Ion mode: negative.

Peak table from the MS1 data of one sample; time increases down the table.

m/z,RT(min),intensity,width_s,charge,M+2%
818.476,17.96,1.6e1,12,-,-
308.862,17.97,1.7e1,7,-,-
827.487,17.99,1.6e1,9,-,-
378.760,18.01,2.8e1,8,-,-
215.823,18.01,2.7e1,10,-,-
829.470,18.03,2.3e1,6,-,-
259.821,18.03,2.1e1,10,-,-
535.701,18.03,2.0e1,11,-,-
235.923,18.03,1.9e1,8,-,-
727.518,18.04,2.1e1,7,-,-
421.742,18.06,2.8e1,11,-,-
358.720,18.08,2.8e1,7,-,-
145.898,18.08,2.8e1,33,-,-
184.890,18.08,2.1e1,22,-,-
419.716,18.08,1.5e1,6,-,-
192.885,18.08,1.5e1,11,-,-
215.825,18.09,2.2e1,19,-,-
455.688,18.09,2.1e1,6,-,-
246.805,18.09,1.9e1,28,-,-
220.830,18.09,1.8e1,8,-,-
588.574,18.09,1.3e1,8,-,-
669.560,18.11,2.3e1,7,-,-
596.578,18.11,2.3e1,9,-,-
592.571,18.11,2.3e1,11,-,-
187.891,18.11,2.0e1,13,-,-
248.807,18.11,2.0e1,10,-,-
453.778,18.11,2.0e1,4,-,-
870.418,18.11,1.9e1,7,-,-
218.825,18.13,2.8e1,19,-,-
377.744,18.14,2.4e1,9,-,-
188.887,18.14,2.3e1,11,-,-
560.622,18.14,1.4e1,9,-,-
148.900,18.16,3.0e1,27,-,-
357.716,18.16,2.6e1,10,-,-
715.522,18.16,2.3e1,8,-,-
547.581,18.16,1.6e1,9,-,-
449.681,18.18,2.9e1,13,-,-
362.715,18.18,2.9e1,11,-,-
644.554,18.18,1.7e1,11,-,-
444.681,18.18,1.6e1,10,-,-
137.007,18.18,1.6e1,17,-,-
660.520,18.18,1.3e1,7,-,-
518.602,18.20,2.7e1,7,-,-
220.828,18.20,1.0e1,10,-,-
233.819,18.21,1.1e1,10,-,-
599.575,18.23,1.9e1,7,-,-
638.561,18.23,1.1e1,7,-,-
402.713,18.25,2.0e1,8,-,-
553.609,18.25,1.5e1,7,-,-
531.698,18.25,1.3e1,8,-,-
249.808,18.26,1.6e1,10,-,-
507.615,18.26,1.5e1,7,-,-
212.827,18.26,1.1e1,6,-,-
358.714,18.28,2.5e1,17,-,-
187.887,18.28,2.1e1,11,-,-
445.671,18.28,1.9e1,6,-,-
355.710,18.28,1.2e1,8,-,-
352.848,18.30,2.8e1,11,-,-
363.715,18.30,2.6e1,15,-,-
662.500,18.30,1.3e1,12,-,-
455.669,18.30,1.3e1,6,-,-
759.487,18.30,9.1e0,6,-,-
364.717,18.31,2.5e1,7,-,-
142.897,18.31,2.1e1,37,-,-
192.888,18.31,1.3e1,6,-,-
291.765,18.31,9.1e0,12,-,-
755.514,18.33,1.2e1,8,-,-
116.929,18.35,1.1e1,9,-,-
611.147,18.37,1.4e1,10,-,-
402.705,18.37,1.3e1,15,-,-
357.713,18.38,2.1e1,17,-,-
247.811,18.38,1.6e1,10,-,-
423.743,18.38,1.4e1,7,-,-
394.832,18.40,1.5e1,8,-,-
330.757,18.40,9.1e0,8,-,-
218.823,18.42,2.1e1,6,-,-
137.008,18.42,2.1e1,41,-,-
190.924,18.42,1.8e1,9,-,-
437.688,18.42,9.1e0,11,-,-
362.720,18.43,2.3e1,8,-,-
450.670,18.43,2.3e1,15,-,-
388.815,18.43,1.8e1,7,-,-
214.826,18.43,1.8e1,9,-,-
219.833,18.43,1.2e1,7,-,-
715.534,18.43,1.0e1,7,-,-
301.787,18.45,2.8e1,10,-,-
505.610,18.45,1.3e1,13,-,-
677.587,18.45,1.1e1,9,-,-
360.712,18.47,2.3e1,23,-,-
299.791,18.47,2.0e1,7,-,-
611.138,18.48,1.1e1,12,-,-
456.743,18.48,8.1e0,11,-,-
711.594,18.48,7.1e0,6,-,-
262.817,18.52,1.2e1,7,-,-
405.705,18.52,9.1e0,7,-,-
218.830,18.55,1.6e1,9,-,-
625.616,18.55,8.1e0,8,-,-
146.937,18.57,2.0e1,21,-,-
535.723,18.57,1.2e1,6,-,-
240.862,18.57,1.1e1,5,-,-
